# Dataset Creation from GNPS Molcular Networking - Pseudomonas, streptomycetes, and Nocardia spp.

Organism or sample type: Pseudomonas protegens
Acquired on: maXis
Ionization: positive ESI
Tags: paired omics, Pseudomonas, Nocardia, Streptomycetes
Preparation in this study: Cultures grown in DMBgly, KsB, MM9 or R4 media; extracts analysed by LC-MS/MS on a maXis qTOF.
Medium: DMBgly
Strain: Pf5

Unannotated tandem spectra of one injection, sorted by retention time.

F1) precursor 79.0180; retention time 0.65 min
55.957 [55]  56.963 [42]  60.973 [61]  60.986 [61]  61.010 [182]
62.019 [214]  63.998 [1000]  65.005 [59]  65.993 [107]  66.004 [57]
71.978 [49]  77.040 [54]  79.021 [796]

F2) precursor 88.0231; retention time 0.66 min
55.041 [33]  55.935 [43]  56.964 [75]  60.985 [36]  70.065 [1000]
71.069 [98]  72.937 [158]  78.986 [55]  78.997 [42]  79.984 [31]
80.980 [36]  81.937 [81]  82.980 [48]  84.960 [70]  85.963 [101]
86.059 [81]  88.023 [49]

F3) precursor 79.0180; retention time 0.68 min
45.703 [21]  60.972 [27]  60.990 [24]  61.007 [30]  62.990 [28]
63.998 [1000]  65.966 [99]  66.001 [28]  74.937 [24]  79.021 [380]

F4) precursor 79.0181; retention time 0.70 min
60.973 [48]  61.010 [210]  62.019 [49]  63.998 [1000]  64.164 [48]
65.993 [126]  79.021 [887]

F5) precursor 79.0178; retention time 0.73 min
55.981 [40]  60.975 [63]  61.011 [270]  61.089 [40]  62.018 [92]
62.981 [60]  62.991 [161]  63.998 [1000]  64.995 [40]  65.963 [39]
65.994 [50]  68.984 [67]  79.021 [513]

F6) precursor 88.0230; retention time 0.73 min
56.050 [46]  56.966 [46]  57.052 [45]  59.929 [30]  60.986 [95]
65.038 [40]  68.050 [33]  69.034 [35]  69.053 [38]  70.065 [1000]
71.048 [90]  71.070 [104]  72.045 [157]  72.083 [56]  72.937 [106]
78.985 [81]  79.986 [38]  80.992 [46]  81.936 [55]  82.946 [35]
82.978 [51]  84.959 [36]  86.061 [91]

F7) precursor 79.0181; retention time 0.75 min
60.986 [70]  61.009 [153]  62.982 [72]  63.998 [1000]  65.001 [197]
65.965 [64]  65.993 [64]  66.166 [52]  79.021 [352]

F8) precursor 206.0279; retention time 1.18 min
69.019 [25]  70.999 [30]  81.070 [42]  84.960 [604]  96.987 [25]
97.102 [25]  106.992 [40]  114.971 [37]  120.045 [72]  120.954 [58]
123.029 [48]  125.987 [34]  126.953 [30]  129.072 [30]  133.053 [120]
134.062 [44]  135.945 [25]  136.975 [25]  138.965 [38]  146.058 [54]
146.959 [27]  146.972 [27]  150.039 [79]  164.970 [47]  166.958 [39]
174.987 [53]  176.962 [29]  176.983 [30]  178.032 [487]  179.033 [40]
182.981 [134]  184.971 [94]  186.967 [57]  190.034 [308]  204.010 [47]
206.028 [1000]

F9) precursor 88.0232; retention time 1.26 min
55.934 [43]  56.965 [114]  60.987 [47]  62.983 [100]  63.022 [43]
65.037 [46]  68.049 [52]  70.065 [1000]  72.937 [276]  77.999 [110]
78.986 [42]  81.938 [51]  82.979 [46]  84.936 [55]  86.059 [58]

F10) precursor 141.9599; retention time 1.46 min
55.934 [87]  56.942 [87]  56.964 [102]  60.951 [59]  60.987 [356]
62.982 [564]  78.997 [126]  80.945 [59]  80.993 [738]  82.980 [63]
84.082 [69]  84.960 [798]  86.036 [80]  90.948 [52]  90.988 [132]
92.050 [135]  97.969 [78]  98.977 [69]  99.003 [156]  99.970 [72]
100.944 [87]  100.968 [67]  103.973 [82]  104.009 [1000]  105.068 [78]
113.963 [87]  115.979 [54]  118.941 [58]  118.996 [96]  121.954 [89]
122.019 [903]  122.049 [210]  122.063 [145]  129.980 [72]  131.962 [69]
136.952 [69]

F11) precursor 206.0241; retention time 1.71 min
69.069 [24]  70.995 [193]  74.898 [32]  80.945 [33]  82.076 [28]
84.960 [657]  96.997 [25]  102.971 [57]  110.975 [25]  115.038 [43]
119.953 [38]  120.042 [32]  121.978 [26]  125.988 [57]  133.051 [77]
134.058 [28]  137.007 [27]  138.964 [49]  141.014 [24]  143.997 [28]
145.012 [27]  151.021 [36]  160.021 [46]  164.970 [59]  172.075 [29]
174.964 [52]  174.984 [63]  178.032 [484]  179.036 [42]  182.980 [84]
183.000 [32]  184.971 [142]  190.032 [326]  191.036 [25]  193.054 [28]
206.027 [1000]

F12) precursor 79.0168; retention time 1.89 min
60.974 [148]  60.987 [92]  63.998 [1000]  72.938 [58]  79.020 [126]

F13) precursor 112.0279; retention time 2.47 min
56.965 [909]  56.999 [51]  58.961 [27]  60.957 [52]  66.005 [111]
68.982 [31]  69.983 [27]  72.937 [33]  74.976 [26]  75.011 [61]
78.998 [31]  82.980 [1000]  84.015 [163]  86.011 [33]  86.975 [155]
86.994 [28]  87.005 [22]  90.949 [30]  92.049 [23]  93.020 [199]
94.039 [25]  95.024 [60]  98.975 [54]  98.985 [87]  99.949 [27]
100.991 [74]  104.987 [43]  110.061 [37]

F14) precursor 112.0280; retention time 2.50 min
56.965 [926]  56.999 [61]  60.958 [21]  66.005 [130]  72.937 [42]
74.975 [30]  75.010 [74]  75.044 [29]  82.981 [1000]  83.984 [43]
84.015 [313]  86.976 [141]  87.004 [22]  93.021 [251]  95.023 [37]
97.970 [22]  98.976 [72]  100.992 [37]  104.987 [27]

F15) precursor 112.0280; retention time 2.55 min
56.965 [680]  56.999 [86]  57.034 [21]  66.005 [31]  66.019 [28]
68.982 [22]  72.936 [20]  74.975 [33]  75.009 [94]  75.044 [30]
82.980 [1000]  84.015 [145]  86.975 [245]  93.020 [158]  98.976 [61]
100.991 [41]

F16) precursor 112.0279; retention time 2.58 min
56.965 [876]  56.999 [60]  57.033 [21]  66.004 [95]  72.937 [39]
74.975 [46]  75.010 [119]  82.014 [20]  82.981 [1000]  83.983 [37]
84.015 [157]  86.975 [205]  86.993 [47]  93.020 [188]  97.969 [38]
98.977 [58]  99.950 [22]  100.991 [64]  110.061 [30]

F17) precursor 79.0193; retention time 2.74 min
60.985 [26]  61.010 [112]  62.019 [128]  62.962 [21]  62.989 [74]
63.997 [1000]  64.988 [23]  65.964 [53]  65.994 [62]  79.021 [308]

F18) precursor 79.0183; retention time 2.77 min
56.966 [106]  60.974 [28]  61.010 [26]  62.018 [33]  62.990 [72]
63.998 [1000]  64.996 [25]  65.965 [48]  65.993 [22]  72.937 [26]
75.011 [49]  79.021 [597]

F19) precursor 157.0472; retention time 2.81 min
55.017 [64]  60.987 [165]  63.002 [366]  66.018 [101]  67.053 [60]
68.981 [213]  70.065 [108]  70.980 [68]  72.936 [62]  72.987 [1000]
74.096 [61]  78.997 [568]  80.005 [60]  81.053 [70]  82.014 [60]
82.064 [76]  86.993 [198]  88.981 [208]  88.993 [60]  89.940 [98]
90.949 [122]  91.053 [167]  96.989 [161]  97.007 [150]  98.984 [112]
101.950 [64]  106.954 [84]  106.992 [716]  109.064 [60]  113.009 [97]
116.976 [371]  125.003 [254]  132.079 [60]  138.951 [109]  143.074 [70]
153.005 [60]

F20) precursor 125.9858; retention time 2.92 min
55.934 [21]  56.965 [168]  60.986 [26]  64.979 [26]  66.019 [26]
66.984 [27]  68.982 [27]  80.050 [70]  80.992 [25]  81.034 [29]
82.013 [56]  82.980 [55]  83.062 [45]  83.974 [25]  84.960 [1000]
85.963 [43]  86.061 [21]  86.965 [26]  86.994 [27]  97.991 [20]
98.974 [56]  100.992 [22]  102.968 [26]  104.907 [22]  110.976 [193]
112.992 [44]  116.930 [21]  124.040 [90]

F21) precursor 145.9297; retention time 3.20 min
56.965 [57]  60.987 [468]  62.983 [281]  64.977 [81]  68.981 [40]
71.048 [37]  71.929 [67]  72.053 [36]  72.987 [37]  78.997 [331]
80.992 [460]  82.980 [37]  82.990 [42]  84.960 [399]  88.076 [42]
88.992 [104]  90.988 [346]  91.054 [71]  92.985 [36]  98.059 [37]
98.988 [37]  99.006 [69]  100.999 [69]  101.062 [48]  102.970 [49]
104.009 [544]  105.013 [69]  106.005 [99]  106.993 [57]  118.995 [65]
120.990 [68]  122.020 [1000]  124.016 [537]  128.961 [47]  134.009 [90]
142.027 [78]

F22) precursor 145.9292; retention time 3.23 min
56.965 [33]  58.073 [31]  60.986 [218]  62.928 [57]  62.982 [207]
64.977 [32]  71.049 [35]  72.081 [38]  78.997 [216]  80.993 [513]
82.988 [103]  84.960 [295]  85.062 [50]  88.075 [32]  88.993 [32]
90.988 [169]  92.986 [37]  98.975 [92]  99.004 [290]  100.110 [32]
101.001 [57]  102.013 [38]  104.009 [803]  106.005 [218]  106.991 [62]
110.008 [38]  110.993 [73]  112.963 [29]  116.966 [32]  118.995 [109]
119.010 [54]  120.982 [43]  122.019 [1000]  124.016 [474]  131.004 [44]
134.012 [70]

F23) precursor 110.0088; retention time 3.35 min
56.964 [316]  58.969 [107]  62.989 [270]  66.019 [209]  66.984 [100]
67.043 [100]  67.936 [253]  68.025 [161]  68.982 [803]  70.978 [178]
72.937 [484]  76.029 [100]  78.013 [102]  78.984 [117]  79.020 [105]
80.982 [102]  80.994 [114]  82.063 [112]  84.961 [348]  86.993 [1000]
87.004 [258]  87.996 [214]  88.024 [122]  90.948 [321]  93.057 [107]
94.991 [122]  96.010 [114]  96.989 [243]  97.991 [124]  99.948 [703]
100.022 [122]  100.954 [126]  103.996 [170]  105.003 [453]  105.043 [117]
107.000 [212]

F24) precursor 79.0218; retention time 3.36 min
56.966 [122]  60.973 [38]  60.985 [37]  61.011 [43]  62.989 [38]
63.997 [1000]  65.964 [37]  70.013 [54]  79.021 [77]

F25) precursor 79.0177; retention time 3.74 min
56.965 [112]  60.973 [73]  63.998 [1000]  65.965 [99]  69.985 [59]
72.938 [65]  79.020 [52]

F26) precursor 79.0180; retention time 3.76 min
56.965 [118]  60.973 [46]  61.008 [73]  63.018 [55]  63.998 [1000]
65.965 [188]  65.995 [104]  72.942 [74]  76.929 [37]  79.021 [232]

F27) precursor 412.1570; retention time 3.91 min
88.038 [51]  95.085 [68]  130.033 [47]  134.028 [272]  147.059 [277]
149.075 [623]  150.081 [57]  163.150 [51]  181.047 [184]  184.098 [54]
185.102 [49]  207.062 [103]  211.059 [57]  236.090 [157]  253.065 [66]
259.112 [94]  261.126 [170]  265.067 [243]  267.065 [65]  282.096 [1000]
284.092 [113]  293.099 [554]  293.904 [56]  334.857 [50]  336.859 [71]
338.912 [80]  341.235 [73]  350.879 [98]  352.871 [71]  354.869 [62]
370.883 [239]  372.870 [56]  388.279 [57]  394.148 [364]  395.148 [147]
396.143 [105]

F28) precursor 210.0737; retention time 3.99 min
56.965 [25]  61.011 [27]  70.065 [233]  70.994 [35]  72.045 [44]
73.011 [58]  84.960 [1000]  85.964 [27]  86.096 [43]  91.021 [22]
97.990 [38]  98.060 [41]  100.076 [31]  102.971 [57]  105.045 [28]
109.100 [57]  114.091 [24]  120.045 [101]  123.023 [24]  125.986 [80]
131.003 [25]  138.129 [36]  143.997 [22]  155.154 [36]  156.980 [31]
176.982 [96]  178.032 [40]  183.150 [39]  184.969 [43]  186.965 [117]
190.033 [124]  192.030 [23]  192.045 [31]  193.074 [27]  208.025 [42]

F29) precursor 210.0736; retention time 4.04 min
56.964 [35]  70.065 [55]  70.996 [46]  71.087 [31]  73.010 [84]
78.985 [31]  81.070 [33]  84.960 [1000]  86.096 [44]  90.947 [22]
91.021 [58]  95.086 [29]  98.975 [33]  100.991 [38]  102.971 [28]
120.045 [118]  125.987 [84]  130.964 [30]  138.965 [54]  140.960 [31]
144.000 [22]  147.969 [23]  149.013 [42]  150.066 [23]  158.974 [22]
174.983 [73]  176.981 [24]  178.030 [26]  180.025 [36]  184.151 [34]
184.969 [88]  185.973 [24]  186.965 [143]  190.034 [183]  197.121 [30]
208.024 [49]

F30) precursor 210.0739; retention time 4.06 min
57.072 [21]  70.065 [131]  70.995 [82]  71.086 [25]  72.045 [29]
73.011 [62]  84.960 [1000]  86.095 [34]  91.022 [84]  98.060 [73]
114.091 [31]  120.045 [120]  120.951 [21]  125.986 [84]  127.087 [27]
131.003 [29]  138.129 [34]  143.998 [73]  145.013 [22]  155.153 [35]
156.976 [22]  158.968 [40]  166.964 [40]  176.982 [72]  177.918 [24]
183.147 [44]  184.970 [32]  186.966 [72]  190.033 [232]  191.035 [61]
192.026 [29]  192.049 [32]  193.074 [49]  205.934 [42]  208.023 [58]
210.076 [23]

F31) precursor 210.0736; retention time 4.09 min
56.964 [39]  69.071 [28]  70.065 [164]  70.994 [130]  73.010 [58]
78.985 [30]  84.960 [1000]  85.963 [30]  86.096 [33]  91.021 [68]
97.992 [27]  98.059 [54]  98.975 [25]  102.971 [35]  114.091 [32]
120.044 [124]  125.986 [57]  138.128 [35]  140.961 [22]  151.040 [22]
154.074 [34]  156.972 [44]  158.970 [51]  178.034 [28]  183.149 [48]
184.969 [41]  186.966 [59]  190.032 [135]  194.083 [24]  196.962 [22]
203.937 [27]  204.976 [29]

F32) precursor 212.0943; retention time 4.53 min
56.964 [32]  70.065 [146]  73.010 [85]  82.014 [37]  83.087 [29]
84.960 [1000]  86.096 [35]  88.953 [28]  91.021 [31]  92.025 [27]
98.060 [27]  102.969 [36]  105.045 [23]  113.963 [26]  114.092 [55]
114.970 [33]  125.988 [89]  143.998 [48]  160.935 [21]  166.120 [25]
167.071 [23]  176.980 [26]  183.150 [20]  184.986 [26]  186.965 [80]
193.077 [224]  194.083 [264]  194.909 [22]  195.047 [25]  195.090 [50]
197.119 [34]  210.058 [53]  212.095 [73]

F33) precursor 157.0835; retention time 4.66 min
55.934 [159]  60.987 [268]  63.002 [514]  67.055 [120]  68.982 [111]
69.034 [57]  69.983 [84]  70.066 [181]  70.942 [115]  70.980 [101]
71.930 [132]  72.937 [397]  72.987 [704]  78.997 [381]  84.011 [90]
84.960 [190]  85.013 [60]  86.994 [202]  88.981 [89]  89.940 [122]
90.947 [384]  95.049 [127]  96.994 [59]  97.009 [83]  100.944 [86]
102.912 [63]  106.993 [1000]  110.009 [101]  114.036 [58]  114.970 [117]
116.976 [311]  125.003 [167]  131.001 [105]  134.989 [55]  135.944 [136]
153.955 [60]

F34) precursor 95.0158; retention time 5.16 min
53.020 [62]  54.018 [63]  56.941 [47]  60.957 [46]  60.974 [94]
60.986 [43]  67.021 [38]  68.050 [48]  68.936 [63]  69.045 [47]
69.988 [44]  71.030 [145]  71.930 [77]  72.029 [71]  77.022 [54]
78.984 [54]  80.036 [195]  80.966 [46]  80.973 [63]  81.936 [52]
82.014 [1000]  83.003 [35]  83.039 [50]  84.011 [279]  86.009 [79]
86.993 [55]  87.996 [44]  91.014 [499]  92.015 [63]  93.011 [75]

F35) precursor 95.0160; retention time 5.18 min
53.018 [60]  55.935 [105]  56.964 [64]  60.986 [190]  62.025 [141]
62.990 [77]  64.002 [64]  71.030 [409]  72.029 [53]  77.006 [45]
77.037 [78]  78.985 [385]  78.995 [55]  80.034 [237]  82.014 [1000]
82.980 [39]  83.015 [290]  83.038 [75]  84.003 [52]  84.012 [166]
87.999 [44]  89.039 [86]  91.014 [444]  92.018 [161]  93.013 [226]

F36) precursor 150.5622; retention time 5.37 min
56.964 [53]  60.986 [91]  66.019 [643]  67.022 [59]  67.935 [127]
68.016 [93]  68.982 [1000]  69.983 [103]  70.979 [87]  73.010 [47]
78.997 [63]  80.992 [131]  82.014 [366]  84.010 [118]  86.993 [593]
87.994 [188]  88.014 [107]  88.990 [61]  90.977 [69]  96.989 [295]
97.992 [60]  99.004 [102]  100.025 [293]  101.027 [54]  104.008 [169]
105.003 [177]  106.005 [55]  108.988 [173]  110.009 [253]  118.036 [109]
118.983 [66]  122.020 [209]  127.001 [77]  128.021 [341]  129.021 [77]
146.029 [97]

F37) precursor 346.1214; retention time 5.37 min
182.083 [75]  192.067 [35]  193.076 [148]  194.083 [58]  208.964 [21]
211.088 [537]  212.093 [164]  227.064 [81]  245.075 [1000]  246.078 [245]
247.073 [29]  306.922 [25]  322.934 [26]

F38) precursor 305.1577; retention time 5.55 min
84.961 [51]  85.064 [23]  91.055 [61]  145.995 [19]  151.007 [34]
171.012 [22]  173.974 [21]  182.097 [18]  182.964 [20]  188.859 [19]
190.017 [23]  191.003 [20]  195.062 [18]  200.070 [18]  220.056 [19]
224.937 [21]  228.087 [22]  234.127 [120]  238.947 [36]  241.926 [19]
244.065 [19]  247.010 [19]  248.942 [32]  254.894 [20]  259.951 [18]
263.201 [40]  263.905 [167]  264.112 [18]  265.904 [31]  267.036 [18]
276.140 [38]  281.004 [19]  283.974 [19]  288.172 [52]  290.094 [18]
305.158 [1000]

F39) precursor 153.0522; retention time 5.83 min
56.965 [189]  66.019 [1000]  67.020 [134]  68.017 [158]  68.982 [962]
69.982 [123]  73.065 [130]  82.013 [512]  82.982 [132]  83.016 [215]
84.010 [243]  84.959 [146]  86.975 [167]  86.993 [781]  88.990 [286]
89.061 [120]  95.048 [141]  96.988 [281]  97.991 [198]  100.025 [498]
101.026 [123]  105.004 [167]  110.009 [781]  111.014 [120]  112.007 [257]
112.992 [130]  116.933 [97]  118.035 [160]  120.044 [337]  124.014 [109]
128.020 [403]  130.017 [234]  131.002 [281]  134.943 [120]  136.039 [123]
146.030 [167]

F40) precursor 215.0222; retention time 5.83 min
69.033 [60]  77.038 [46]  82.014 [43]  84.960 [1000]  88.953 [56]
102.971 [56]  104.009 [67]  113.061 [58]  114.972 [58]  119.949 [38]
122.019 [98]  123.043 [46]  125.987 [201]  131.002 [159]  131.046 [60]
132.007 [43]  141.001 [76]  143.998 [81]  144.992 [51]  149.011 [66]
149.053 [105]  151.033 [59]  159.999 [52]  167.021 [69]  167.065 [58]
169.017 [102]  170.059 [48]  172.072 [40]  187.029 [94]  187.123 [81]
194.943 [39]  197.072 [256]  198.074 [49]  199.048 [40]  205.038 [163]
206.043 [42]
